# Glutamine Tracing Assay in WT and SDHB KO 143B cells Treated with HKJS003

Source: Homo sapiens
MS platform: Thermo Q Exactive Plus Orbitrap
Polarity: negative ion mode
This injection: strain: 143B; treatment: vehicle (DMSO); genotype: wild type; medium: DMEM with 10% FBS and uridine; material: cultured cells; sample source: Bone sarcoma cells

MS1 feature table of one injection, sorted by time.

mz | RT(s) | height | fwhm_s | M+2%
299.259 | 123 | 8.9e4 | 10 | -
78.958 | 123 | 7.4e4 | 19 | -
854.592 | 123 | 6.9e4 | 16 | -
297.047 | 123 | 6.8e4 | 12 | -
141.030 | 123 | 6.3e4 | 7 | -
91.176 | 123 | 5.2e4 | 14 | -
315.291 | 123 | 2.3e5 | 10 | -
645.451 | 123 | 2.2e5 | 13 | 22
352.077 | 123 | 1.9e5 | 8 | -
657.487 | 123 | 6.8e4 | 13 | -
643.436 | 123 | 6.3e4 | 13 | -
806.593 | 125 | 3.1e5 | 27 | -
776.546 | 125 | 2.5e5 | 13 | -
241.072 | 125 | 2.3e5 | 9 | -
764.510 | 125 | 1.9e5 | 9 | -
239.060 | 125 | 1.6e5 | 14 | -
766.525 | 125 | 1.5e5 | 14 | -
239.238 | 125 | 1.3e5 | 8 | -
806.556 | 125 | 1.0e5 | 14 | -
211.170 | 125 | 8.3e4 | 6 | -
808.600 | 125 | 6.5e4 | 9 | -
872.601 | 125 | 6.0e4 | 9 | -
673.482 | 125 | 2.7e5 | 18 | -
419.258 | 125 | 6.0e4 | 22 | -
778.562 | 126 | 3.1e5 | 19 | -
805.581 | 126 | 1.8e5 | 19 | -
233.155 | 126 | 1.4e5 | 14 | -
197.154 | 126 | 1.2e5 | 10 | -
223.028 | 126 | 9.5e4 | 16 | -
832.572 | 126 | 7.8e4 | 12 | -
244.138 | 126 | 6.2e4 | 7 | -
136.891 | 126 | 6.2e4 | 13 | -
207.139 | 126 | 5.8e4 | 7 | -
269.140 | 126 | 2.2e5 | 7 | -
490.306 | 126 | 8.0e4 | 26 | -
689.475 | 126 | 5.2e4 | 10 | -
234.064 | 128 | 7.1e4 | 6 | -
84.027 | 128 | 6.5e4 | 20 | -
365.118 | 129 | 1.4e5 | 6 | -
761.547 | 129 | 9.9e4 | 12 | -
464.315 | 129 | 8.3e4 | 10 | -
747.567 | 129 | 8.1e4 | 12 | -
833.611 | 129 | 6.4e4 | 13 | -
524.300 | 129 | 1.2e5 | 10 | -
763.563 | 130 | 4.2e5 | 17 | 21
599.322 | 130 | 2.4e5 | 9 | -
807.596 | 130 | 1.8e5 | 23 | -
522.285 | 130 | 1.7e5 | 9 | -
211.134 | 130 | 1.1e5 | 20 | -
96.976 | 130 | 7.3e4 | 12 | -
597.306 | 131 | 3.2e5 | 9 | -
616.472 | 131 | 1.9e5 | 14 | -
253.145 | 131 | 8.6e4 | 13 | -
614.457 | 131 | 5.2e4 | 13 | -
236.079 | 132 | 7.7e4 | 7 | -
735.532 | 132 | 6.5e4 | 9 | -
111.044 | 132 | 6.2e4 | 14 | -
226.073 | 132 | 6.1e4 | 9 | -
116.079 | 132 | 6.0e4 | 22 | -
96.044 | 132 | 5.4e4 | 9 | -
478.294 | 132 | 1.5e5 | 10 | -
600.325 | 132 | 8.5e4 | 9 | -
74.005 | 133 | 3.5e5 | 6 | -
480.311 | 133 | 1.5e5 | 10 | -
329.191 | 133 | 1.3e5 | 7 | -
74.004 | 133 | 1.1e5 | 4 | -
498.290 | 133 | 8.0e4 | 8 | -
437.268 | 134 | 8.4e4 | 10 | -
452.279 | 134 | 7.5e4 | 12 | -
617.475 | 134 | 6.7e4 | 17 | -
659.503 | 134 | 6.2e4 | 25 | -
571.290 | 134 | 5.8e4 | 9 | -
171.059 | 135 | 2.9e5 | 7 | -
165.040 | 135 | 2.7e5 | 13 | -
436.284 | 135 | 9.2e4 | 10 | -
186.157 | 135 | 5.9e4 | 102 | -
159.102 | 135 | 5.5e4 | 7 | -
584.359 | 135 | 3.0e5 | 7 | 12
568.363 | 135 | 1.3e5 | 10 | -
566.347 | 135 | 8.0e4 | 10 | -
689.173 | 135 | 6.7e4 | 9 | -
270.026 | 135 | 6.1e4 | 9 | -
193.048 | 136 | 2.4e5 | 9 | -
433.017 | 136 | 2.2e5 | 8 | -
417.074 | 136 | 2.0e5 | 7 | -
158.060 | 136 | 1.8e5 | 9 | -
435.252 | 136 | 1.7e5 | 9 | -
355.074 | 136 | 1.5e5 | 9 | -
219.175 | 136 | 9.0e4 | 23 | -
558.333 | 136 | 6.6e4 | 10 | -
97.028 | 136 | 6.1e4 | 14 | -
540.332 | 136 | 1.2e5 | 10 | -
277.018 | 138 | 2.7e5 | 7 | -
114.037 | 138 | 1.6e5 | 10 | -
418.069 | 138 | 1.5e5 | 11 | -
174.078 | 138 | 8.7e4 | 23 | -
570.379 | 138 | 8.6e4 | 10 | -
211.073 | 138 | 7.6e4 | 10 | -
135.019 | 138 | 6.6e4 | 9 | -
203.057 | 138 | 5.9e4 | 6 | -
220.101 | 138 | 5.4e4 | 13 | -
409.237 | 138 | 1.8e5 | 9 | 17
289.088 | 138 | 1.2e5 | 13 | -
494.326 | 138 | 7.4e4 | 10 | -
351.034 | 139 | 1.5e5 | 6 | -
96.976 | 139 | 6.9e4 | 7 | -
141.066 | 139 | 6.0e4 | 16 | -
542.348 | 140 | 2.3e5 | 9 | -
180.989 | 140 | 7.9e4 | 148 | -
395.257 | 140 | 5.9e4 | 12 | -
307.113 | 141 | 3.2e5 | 7 | -
554.311 | 141 | 1.0e5 | 9 | -
188.035 | 143 | 1.4e5 | 7 | -
242.176 | 144 | 1.5e5 | 7 | -
448.307 | 144 | 6.4e4 | 9 | -
107.049 | 145 | 6.4e4 | 12 | -
341.281 | 145 | 6.1e4 | 8 | -
107.037 | 146 | 1.1e5 | 13 | -
223.074 | 146 | 7.3e4 | 4 | -
143.035 | 146 | 6.5e4 | 9 | -
115.029 | 146 | 6.3e4 | 6 | -
131.043 | 146 | 6.1e4 | 7 | -
219.007 | 146 | 5.2e4 | 16 | -
207.012 | 148 | 1.9e5 | 9 | -
255.114 | 148 | 2.7e5 | 6 | -
182.045 | 149 | 1.8e5 | 7 | -
159.102 | 149 | 7.1e4 | 147 | -
301.121 | 149 | 7.3e4 | 6 | -
262.579 | 151 | 9.1e4 | 5 | -
149.060 | 151 | 6.7e4 | 9 | -
139.076 | 151 | 5.2e4 | 9 | -
289.120 | 151 | 7.0e4 | 4 | -
203.105 | 152 | 2.0e5 | 4 | -
180.033 | 152 | 9.2e4 | 9 | -
169.086 | 152 | 7.7e4 | 160 | -
199.098 | 152 | 6.0e4 | 22 | -
213.963 | 152 | 5.3e4 | 9 | -
178.903 | 154 | 8.0e4 | 128 | -
128.071 | 154 | 6.6e4 | 9 | -
513.155 | 154 | 6.5e4 | 11 | -
117.928 | 155 | 1.1e5 | 127 | -
172.991 | 155 | 8.3e4 | 10 | -
357.062 | 155 | 5.3e4 | 9 | -
173.046 | 158 | 3.9e5 | 20 | -
187.062 | 158 | 3.9e5 | 10 | -
202.073 | 158 | 3.4e5 | 26 | -
210.078 | 158 | 3.4e5 | 7 | -
116.024 | 158 | 3.0e5 | 10 | -
108.056 | 158 | 3.0e5 | 20 | -
119.024 | 158 | 2.9e5 | 15 | -
184.062 | 158 | 2.9e5 | 10 | -
225.089 | 158 | 2.8e5 | 7 | -
190.073 | 158 | 2.8e5 | 9 | -
216.089 | 158 | 2.8e5 | 10 | -
135.055 | 158 | 2.6e5 | 10 | -
135.030 | 158 | 2.5e5 | 9 | -
212.094 | 158 | 2.5e5 | 9 | -
165.077 | 158 | 2.4e5 | 20 | -
117.020 | 158 | 2.4e5 | 4 | -
150.030 | 158 | 2.4e5 | 22 | -
183.067 | 158 | 2.3e5 | 19 | -
120.019 | 158 | 2.3e5 | 9 | -
164.082 | 158 | 2.2e5 | 9 | -
200.094 | 158 | 2.2e5 | 10 | -
196.062 | 158 | 2.0e5 | 7 | -
214.073 | 158 | 2.0e5 | 22 | -
203.093 | 158 | 2.0e5 | 9 | -
228.089 | 158 | 2.0e5 | 8 | -
115.014 | 158 | 1.9e5 | 7 | -
156.056 | 158 | 1.9e5 | 19 | -
188.057 | 158 | 1.9e5 | 10 | -
191.093 | 158 | 1.8e5 | 10 | -
169.051 | 158 | 1.8e5 | 7 | -
239.105 | 158 | 1.7e5 | 6 | -
89.013 | 158 | 1.6e5 | 20 | -
204.089 | 158 | 1.6e5 | 20 | -
162.078 | 158 | 1.6e5 | 20 | -
178.062 | 158 | 1.6e5 | 9 | -
158.072 | 158 | 1.5e5 | 26 | -
237.090 | 158 | 1.5e5 | 11 | -
155.036 | 158 | 1.5e5 | 9 | -
176.082 | 158 | 1.5e5 | 7 | -
158.035 | 158 | 1.4e5 | 10 | -
205.073 | 158 | 1.4e5 | 10 | -
162.030 | 158 | 1.4e5 | 20 | -
200.057 | 158 | 1.4e5 | 10 | -
243.100 | 158 | 1.4e5 | 7 | -
218.068 | 158 | 1.3e5 | 7 | -
84.027 | 158 | 1.3e5 | 26 | -
199.073 | 158 | 1.3e5 | 9 | -
185.046 | 158 | 1.3e5 | 19 | -
199.062 | 158 | 1.3e5 | 9 | -
177.041 | 158 | 1.2e5 | 9 | -
230.105 | 158 | 1.2e5 | 6 | -
142.040 | 158 | 1.2e5 | 10 | -
148.062 | 158 | 1.1e5 | 7 | -
84.019 | 158 | 1.1e5 | 7 | -
203.057 | 158 | 1.1e5 | 9 | -
170.046 | 158 | 1.1e5 | 6 | -
241.084 | 158 | 1.1e5 | 7 | -
215.093 | 158 | 1.1e5 | 9 | -
79.029 | 158 | 1.1e5 | 9 | -
97.003 | 158 | 1.1e5 | 9 | -
251.105 | 158 | 1.0e5 | 3 | -
232.084 | 158 | 1.0e5 | 5 | -
197.083 | 158 | 1.0e5 | 6 | -
193.073 | 158 | 1.0e5 | 19 | -
149.035 | 158 | 9.6e4 | 20 | -
224.094 | 158 | 9.5e4 | 9 | -
115.029 | 158 | 9.4e4 | 6 | -
176.057 | 158 | 9.4e4 | 15 | -
218.104 | 158 | 9.4e4 | 9 | -
242.105 | 158 | 9.3e4 | 6 | -
143.036 | 158 | 9.1e4 | 6 | -
96.044 | 158 | 9.1e4 | 12 | -
108.032 | 158 | 8.8e4 | 9 | -
227.105 | 158 | 8.8e4 | 5 | -
226.073 | 158 | 8.8e4 | 8 | -
189.041 | 158 | 8.8e4 | 7 | -
255.100 | 158 | 8.7e4 | 10 | -
229.084 | 158 | 8.5e4 | 6 | -
95.060 | 158 | 8.3e4 | 7 | -
149.054 | 158 | 8.0e4 | 19 | -
230.068 | 158 | 7.9e4 | 6 | -
240.089 | 158 | 7.3e4 | 9 | -
226.109 | 158 | 7.2e4 | 7 | -
252.101 | 158 | 6.9e4 | 10 | -
253.084 | 158 | 6.1e4 | 7 | -
110.975 | 158 | 6.0e4 | 26 | -
266.116 | 158 | 6.0e4 | 7 | -
195.067 | 158 | 5.9e4 | 6 | -
264.101 | 158 | 5.8e4 | 13 | -
222.078 | 158 | 5.6e4 | 9 | -
244.084 | 158 | 5.6e4 | 10 | -
269.116 | 158 | 5.4e4 | 12 | -
241.120 | 158 | 5.4e4 | 4 | -
552.298 | 158 | 5.4e4 | 145 | -
249.090 | 158 | 5.3e4 | 7 | -
137.966 | 158 | 5.2e4 | 7 | -
149.046 | 159 | 4.1e5 | 20 | -
173.083 | 159 | 3.8e5 | 20 | -
146.035 | 159 | 3.5e5 | 20 | -
76.003 | 159 | 3.3e5 | 6 | -
213.089 | 159 | 3.3e5 | 20 | -
160.051 | 159 | 3.0e5 | 15 | -
94.003 | 159 | 2.8e5 | 9 | -
161.046 | 159 | 2.7e5 | 20 | -
158.046 | 159 | 2.7e5 | 7 | -
152.046 | 159 | 2.5e5 | 9 | -
161.082 | 159 | 2.3e5 | 20 | -
138.030 | 159 | 2.1e5 | 15 | -
166.061 | 159 | 2.0e5 | 15 | -
139.050 | 159 | 1.9e5 | 20 | -
201.078 | 159 | 1.9e5 | 26 | -
147.030 | 159 | 1.8e5 | 9 | -
191.057 | 159 | 1.8e5 | 20 | -
174.067 | 159 | 1.7e5 | 10 | -
174.078 | 159 | 1.7e5 | 19 | -
119.060 | 159 | 1.7e5 | 29 | -
140.046 | 159 | 1.5e5 | 20 | -
104.024 | 159 | 1.4e5 | 13 | -
211.073 | 159 | 1.4e5 | 9 | -
159.030 | 159 | 1.2e5 | 20 | -
76.987 | 159 | 1.2e5 | 6 | -
179.057 | 159 | 1.2e5 | 9 | -
151.062 | 159 | 1.2e5 | 20 | -
176.046 | 159 | 1.0e5 | 28 | -
135.019 | 159 | 1.0e5 | 25 | -
117.045 | 159 | 7.9e4 | 15 | -
201.089 | 159 | 7.5e4 | 15 | -
139.975 | 159 | 7.0e4 | 147 | -
137.071 | 159 | 6.5e4 | 28 | -
178.073 | 159 | 6.4e4 | 6 | -
93.045 | 159 | 6.2e4 | 12 | -
219.089 | 159 | 5.6e4 | 12 | -
117.019 | 161 | 2.2e5 | 4 | -
160.062 | 161 | 2.1e5 | 9 | -
135.067 | 161 | 2.0e5 | 20 | -
107.037 | 161 | 1.7e5 | 6 | -
213.078 | 161 | 1.1e5 | 36 | -
141.066 | 161 | 9.0e4 | 15 | -
106.036 | 161 | 8.8e4 | 19 | -
72.992 | 161 | 8.1e4 | 13 | -
257.116 | 161 | 7.5e4 | 13 | -
99.925 | 161 | 7.3e4 | 131 | -
147.056 | 161 | 6.8e4 | 16 | -
282.111 | 161 | 6.2e4 | 10 | -
220.084 | 161 | 5.2e4 | 7 | -
244.062 | 164 | 7.1e4 | 22 | -
94.992 | 164 | 5.5e4 | 31 | -
131.070 | 165 | 1.1e5 | 60 | -
806.593 | 165 | 6.2e4 | 31 | -
822.579 | 165 | 5.9e4 | 6 | -
99.008 | 165 | 5.5e4 | 20 | -
164.046 | 167 | 3.1e5 | 26 | -
371.060 | 167 | 2.4e5 | 14 | -
115.029 | 167 | 8.3e4 | 6 | -
197.083 | 167 | 6.1e4 | 7 | -
187.073 | 167 | 6.0e4 | 6 | -
97.028 | 167 | 5.5e4 | 15 | -
172.991 | 170 | 6.2e4 | 9 | -
255.247 | 171 | 5.5e4 | 122 | -
127.039 | 171 | 5.2e4 | 42 | -
213.149 | 174 | 6.6e4 | 93 | -
116.079 | 174 | 6.5e4 | 148 | -
230.068 | 174 | 5.4e4 | 4 | -
220.065 | 177 | 1.4e5 | 28 | -
188.986 | 177 | 1.2e5 | 9 | -
209.045 | 177 | 9.2e4 | 31 | -
200.173 | 178 | 6.9e4 | 98 | -
229.084 | 182 | 6.3e4 | 4 | -
156.056 | 183 | 1.3e5 | 4 | -
174.067 | 183 | 1.2e5 | 6 | -
174.078 | 183 | 1.1e5 | 4 | -
188.057 | 183 | 1.1e5 | 4 | -
104.024 | 183 | 9.4e4 | 7 | -
169.051 | 183 | 9.4e4 | 6 | -
115.014 | 183 | 9.3e4 | 6 | -
158.035 | 183 | 9.1e4 | 7 | -
199.062 | 183 | 8.5e4 | 6 | -
173.118 | 183 | 7.5e4 | 99 | -
199.073 | 183 | 7.1e4 | 6 | -
137.046 | 183 | 7.0e4 | 6 | -
108.032 | 183 | 6.6e4 | 6 | -
185.046 | 183 | 6.6e4 | 6 | -
197.082 | 183 | 6.5e4 | 6 | -
149.035 | 183 | 6.3e4 | 7 | -
226.073 | 183 | 6.3e4 | 4 | -
79.029 | 183 | 6.1e4 | 6 | -
121.059 | 183 | 6.1e4 | 7 | -
122.071 | 183 | 6.0e4 | 12 | -
232.084 | 183 | 5.8e4 | 4 | -
111.008 | 183 | 5.7e4 | 18 | -
94.040 | 183 | 5.6e4 | 6 | -
240.089 | 183 | 5.5e4 | 4 | -
257.117 | 183 | 5.4e4 | 4 | -
92.032 | 183 | 5.3e4 | 26 | -
93.045 | 183 | 5.2e4 | 10 | -
76.987 | 183 | 5.2e4 | 6 | -
111.044 | 184 | 6.4e4 | 115 | -
183.010 | 184 | 5.2e4 | 25 | -
211.134 | 186 | 6.2e4 | 61 | -
110.975 | 186 | 5.8e4 | 61 | -
110.939 | 186 | 5.3e4 | 61 | -
219.175 | 187 | 5.4e4 | 64 | -
158.081 | 189 | 5.6e4 | 57 | -
172.040 | 190 | 1.1e5 | 23 | -
192.061 | 190 | 8.3e4 | 28 | -
135.011 | 193 | 1.7e5 | 20 | -
236.096 | 193 | 1.4e5 | 144 | -
185.111 | 193 | 6.1e4 | 20 | -
76.003 | 194 | 2.6e5 | 6 | -
188.092 | 194 | 2.2e5 | 32 | -
191.057 | 194 | 1.5e5 | 35 | -
174.078 | 194 | 9.2e4 | 7 | -
100.998 | 194 | 9.2e4 | 4 | -
147.030 | 194 | 8.8e4 | 6 | -
159.030 | 194 | 8.1e4 | 17 | -
155.036 | 194 | 7.8e4 | 4 | -
156.056 | 194 | 7.2e4 | 15 | -
99.008 | 194 | 6.3e4 | 13 | -
205.073 | 194 | 5.9e4 | 10 | -
203.057 | 194 | 5.3e4 | 6 | -
170.046 | 194 | 5.2e4 | 6 | -
144.045 | 196 | 5.9e4 | 15 | -
192.049 | 196 | 5.4e4 | 9 | -
241.083 | 197 | 2.1e5 | 19 | -
375.031 | 197 | 1.2e5 | 13 | -
176.020 | 199 | 1.9e5 | 15 | -
153.091 | 199 | 7.5e4 | 183 | -
304.079 | 199 | 6.0e4 | 10 | -
352.041 | 202 | 8.7e4 | 13 | -
176.038 | 203 | 3.1e5 | 23 | -
238.109 | 203 | 1.1e5 | 66 | -
165.077 | 205 | 3.1e5 | 17 | -
98.060 | 205 | 6.8e4 | 20 | -
206.046 | 205 | 5.6e4 | 99 | -
143.035 | 206 | 6.8e4 | 12 | -
147.030 | 206 | 6.6e4 | 6 | -
104.024 | 206 | 6.3e4 | 20 | -
151.062 | 206 | 5.6e4 | 20 | -
199.073 | 206 | 5.5e4 | 6 | -
87.019 | 206 | 5.4e4 | 23 | -
193.073 | 206 | 5.3e4 | 10 | -
376.134 | 210 | 1.2e5 | 41 | -
226.552 | 215 | 2.0e5 | 28 | -
139.075 | 216 | 9.1e4 | 19 | -
136.051 | 218 | 4.1e5 | 6 | -
76.003 | 218 | 1.8e5 | 6 | -
107.037 | 218 | 9.0e4 | 15 | -
79.029 | 218 | 7.1e4 | 6 | -
137.046 | 218 | 6.8e4 | 22 | -
84.019 | 218 | 5.5e4 | 6 | -
151.039 | 219 | 6.6e4 | 131 | -
227.053 | 219 | 5.5e4 | 24 | -
146.965 | 224 | 3.2e5 | 114 | -
194.905 | 224 | 2.4e5 | 134 | -
248.998 | 224 | 9.2e4 | 13 | -
85.998 | 225 | 2.4e5 | 273 | -
104.024 | 225 | 8.6e4 | 12 | -
